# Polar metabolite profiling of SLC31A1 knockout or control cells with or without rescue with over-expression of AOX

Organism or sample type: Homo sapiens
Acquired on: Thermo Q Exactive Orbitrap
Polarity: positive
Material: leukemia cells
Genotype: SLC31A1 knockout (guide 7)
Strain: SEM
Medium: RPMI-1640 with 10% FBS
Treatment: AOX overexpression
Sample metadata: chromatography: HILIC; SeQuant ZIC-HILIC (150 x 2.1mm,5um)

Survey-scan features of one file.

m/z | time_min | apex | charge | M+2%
780.546 | 1.58 | 1.0e6 | 1 | -
399.249 | 1.58 | 9.1e5 | 1 | -
718.533 | 1.58 | 8.3e5 | - | -
792.548 | 1.58 | 7.6e5 | 1 | -
856.576 | 1.58 | 6.2e5 | 1 | -
442.036 | 1.58 | 5.6e5 | 1 | -
818.600 | 1.58 | 5.1e5 | 1 | -
312.326 | 1.58 | 4.7e5 | 1 | -
830.565 | 1.58 | 4.4e5 | 1 | -
89.842 | 1.58 | 4.3e5 | - | -
810.595 | 1.61 | 1.2e7 | 1 | -
376.258 | 1.61 | 7.5e6 | 1 | 3
782.562 | 1.61 | 7.2e6 | 1 | -
784.577 | 1.61 | 6.4e6 | 1 | -
434.311 | 1.61 | 3.2e6 | 1 | -
794.599 | 1.61 | 3.2e6 | 1 | -
836.606 | 1.61 | 3.1e6 | 1 | -
768.582 | 1.61 | 2.8e6 | 1 | -
163.075 | 1.61 | 2.4e6 | 1 | -
744.550 | 1.61 | 1.7e6 | 1 | -
756.545 | 1.61 | 1.3e6 | 1 | -
766.566 | 1.61 | 1.1e6 | 1 | -
343.153 | 1.61 | 1.1e6 | 1 | -
81.394 | 1.61 | 9.3e5 | - | -
772.613 | 1.61 | 8.7e5 | - | -
820.616 | 1.61 | 6.9e5 | 1 | -
360.180 | 1.61 | 6.7e5 | 1 | -
352.159 | 1.61 | 6.5e5 | 1 | -
84.284 | 1.61 | 6.0e5 | - | -
796.577 | 1.61 | 6.0e5 | 1 | -
860.608 | 1.61 | 5.8e5 | 1 | -
90.066 | 1.61 | 5.2e5 | - | -
352.320 | 1.61 | 4.3e5 | - | -
760.577 | 1.63 | 3.5e7 | 1 | 13
786.594 | 1.63 | 2.6e7 | 1 | -
732.549 | 1.63 | 1.8e7 | 1 | 19
393.285 | 1.63 | 1.5e7 | 1 | 3
758.561 | 1.63 | 1.2e7 | 1 | -
149.060 | 1.63 | 1.1e7 | 1 | -
706.532 | 1.63 | 3.4e6 | 1 | 10
